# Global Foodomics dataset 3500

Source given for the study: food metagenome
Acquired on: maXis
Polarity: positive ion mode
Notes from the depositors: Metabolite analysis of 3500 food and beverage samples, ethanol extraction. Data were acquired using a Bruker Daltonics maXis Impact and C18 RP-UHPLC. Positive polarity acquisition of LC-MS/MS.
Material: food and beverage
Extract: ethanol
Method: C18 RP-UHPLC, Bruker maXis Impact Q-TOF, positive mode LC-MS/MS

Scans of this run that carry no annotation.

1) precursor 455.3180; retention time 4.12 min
229.1522/1.00
230.1548/0.14
199.1784/0.12
86.0966/0.09
70.0664/0.06
183.1480/0.03
227.1729/0.03
342.2349/0.03
136.0743/0.02

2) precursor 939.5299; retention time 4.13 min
939.5313/1.00
410.2464/0.03
229.1508/0.02
922.5121/0.01
826.4384/0.01
827.4464/0.01
669.3666/0.01
439.2769/0.01

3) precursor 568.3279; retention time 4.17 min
169.1318/1.00
197.1264/0.52
568.3277/0.13
155.0802/0.12
170.1346/0.11
70.0662/0.11
116.0693/0.07
198.1294/0.07
310.2096/0.06
129.1011/0.06
393.2190/0.06
127.0861/0.05
336.1997/0.05
410.2461/0.05
367.2312/0.05
556.2805/0.04
523.3292/0.04
302.1458/0.04
226.1526/0.04
217.1315/0.03
254.1469/0.03
245.1253/0.03
86.0965/0.03
263.1357/0.03
339.2357/0.03
185.1626/0.03
510.7974/0.03
360.1880/0.02
368.2275/0.02
311.2099/0.02
511.3002/0.02
450.2409/0.02
413.2264/0.02
112.0862/0.02
417.2086/0.02
233.1256/0.02

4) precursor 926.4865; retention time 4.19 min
926.4863/1.00
682.3838/0.63
683.3871/0.27
583.3160/0.19
554.3263/0.17
827.4185/0.16
197.1266/0.13
455.2606/0.10
169.1316/0.09
486.2650/0.08
441.2448/0.08
828.4216/0.08
245.1129/0.07
730.3707/0.07
584.3188/0.07
654.3904/0.07
373.1662/0.06
684.3895/0.06
355.1554/0.05
555.3268/0.05
342.1771/0.05
526.3372/0.04
571.3574/0.04
294.1779/0.03
413.2494/0.03
456.2650/0.03
356.1486/0.03
829.4283/0.02
358.2086/0.02
427.2651/0.02
487.2692/0.02
442.2459/0.02
472.2859/0.02
556.3275/0.02
655.3924/0.02
198.1299/0.02

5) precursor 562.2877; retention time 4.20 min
263.1357/1.00
226.1522/0.27
120.0798/0.27
536.2798/0.25
264.1389/0.17
373.2190/0.15
326.1671/0.14
70.0660/0.14
129.1010/0.12
217.1308/0.12
389.2135/0.11
166.0847/0.10
169.1317/0.10
537.2830/0.09
197.1261/0.08
245.1249/0.08
209.0898/0.08
181.0952/0.07
303.1724/0.06
355.2078/0.05
508.2861/0.05
489.2306/0.05
518.2668/0.05
136.0741/0.05
261.1202/0.05
227.1549/0.04
320.1573/0.04
292.1620/0.04
317.1691/0.03
371.2035/0.03
352.7055/0.03
374.2198/0.03
361.2190/0.03
274.1514/0.03
360.1876/0.03
233.1254/0.03

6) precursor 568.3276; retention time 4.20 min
169.1317/1.00
197.1261/0.50
155.0799/0.12
568.3275/0.11
170.1345/0.11
70.0660/0.11
116.0700/0.08
198.1293/0.07
310.2092/0.06
393.2216/0.05
556.2806/0.05
336.1983/0.04
523.3286/0.04
254.1478/0.04
127.0851/0.04
410.2477/0.04
367.2278/0.04
302.1469/0.03
339.2337/0.03
245.1260/0.03
185.1635/0.03
217.1320/0.03
263.1368/0.03
226.1532/0.03
311.2069/0.03
510.7983/0.02
268.1629/0.02
112.0869/0.02

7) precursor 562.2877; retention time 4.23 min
263.1358/1.00
120.0798/0.31
226.1522/0.29
536.2797/0.25
264.1388/0.18
373.2200/0.15
70.0660/0.15
326.1679/0.14
217.1311/0.13
129.1011/0.13
389.2140/0.11
169.1315/0.10
197.1257/0.09
166.0851/0.09
181.0955/0.09
537.2846/0.08
245.1260/0.08
209.0897/0.08
136.0745/0.06
518.2685/0.06
261.1197/0.05
355.2062/0.05
303.1721/0.05
371.2039/0.05
489.2278/0.05
320.1567/0.04
508.2874/0.04
233.1260/0.04
227.1553/0.04
374.2220/0.04
274.1523/0.03
317.1709/0.03
292.1620/0.03
279.1721/0.03
390.2148/0.03
502.2553/0.03

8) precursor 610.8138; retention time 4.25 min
263.1360/1.00
217.1310/0.66
226.1526/0.37
245.1258/0.27
389.2139/0.19
326.1676/0.18
264.1393/0.17
70.0664/0.14
166.0844/0.12
129.1012/0.12
169.1314/0.10
218.1340/0.10
120.0799/0.10
209.0898/0.09
197.1261/0.08
588.2957/0.08
489.2313/0.07
181.0950/0.07
371.2040/0.05
227.1555/0.05
417.2083/0.05
320.1567/0.05
374.1670/0.05
261.1205/0.05
390.2177/0.05
246.1285/0.05
585.3347/0.04
361.2174/0.04
536.2834/0.04
373.2195/0.04
327.1705/0.04
136.0748/0.04
365.6950/0.03
470.2720/0.03
115.0853/0.03
486.2651/0.03

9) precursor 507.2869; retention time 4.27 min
507.2868/1.00
360.2201/0.85
158.1162/0.56
305.1568/0.26
186.1100/0.20
361.2226/0.13
86.0967/0.12
115.0859/0.11
112.0858/0.11
175.1171/0.11
342.2097/0.08
120.0800/0.06
159.1193/0.05
263.1379/0.05
136.0742/0.05
70.0663/0.05
233.1260/0.04
306.1612/0.04
261.1185/0.04
314.2142/0.04
185.1642/0.03
322.1855/0.03
129.1001/0.03
166.0846/0.03
448.2414/0.03
262.1547/0.03
253.1619/0.02
343.2130/0.02
116.0705/0.02
362.2213/0.02
298.1817/0.02
405.7161/0.02
288.1328/0.02
226.1556/0.02
187.1134/0.02

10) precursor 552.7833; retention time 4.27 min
230.1110/1.00
136.0739/0.35
217.1319/0.20
403.1943/0.17
213.0842/0.15
235.1412/0.15
231.1134/0.14
245.1262/0.14
346.1715/0.11
263.1360/0.11
500.2439/0.10
70.0657/0.09
183.1473/0.09
133.0594/0.08
328.1622/0.07
155.0801/0.06
256.1256/0.06
341.2155/0.06
385.1812/0.05
240.1688/0.05
203.1194/0.04
229.1510/0.04
246.1285/0.04
359.1657/0.04
120.0794/0.04
404.1986/0.04
326.2015/0.04
137.0762/0.03
369.2104/0.03
482.2368/0.03
236.1461/0.03
306.1414/0.03
347.1751/0.03
261.1199/0.03
472.2516/0.02
249.1203/0.02

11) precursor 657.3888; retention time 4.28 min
360.1876/1.00
263.1358/0.36
361.1906/0.23
199.1417/0.13
264.1391/0.06
171.1473/0.06
459.2547/0.05
197.1265/0.04
362.1931/0.03
298.2093/0.03
657.3886/0.03
395.2602/0.02
195.1107/0.02
169.1315/0.02

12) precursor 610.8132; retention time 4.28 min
263.1357/1.00
217.1311/0.66
226.1523/0.38
245.1257/0.23
389.2141/0.21
326.1684/0.18
264.1389/0.16
70.0663/0.14
129.1010/0.14
120.0796/0.14
166.0845/0.12
169.1316/0.10
209.0900/0.10
197.1265/0.09
218.1335/0.08
371.2029/0.07
261.1204/0.07
181.0948/0.07
320.1585/0.07
489.2274/0.06
588.2947/0.06
373.2174/0.05
227.1562/0.05
390.2177/0.05
374.1669/0.05
536.2848/0.05
246.1295/0.05
327.1693/0.04
136.0749/0.04
585.3320/0.04
557.3381/0.04
392.1770/0.04
417.2107/0.04
470.2701/0.04
219.1431/0.03
365.6964/0.03
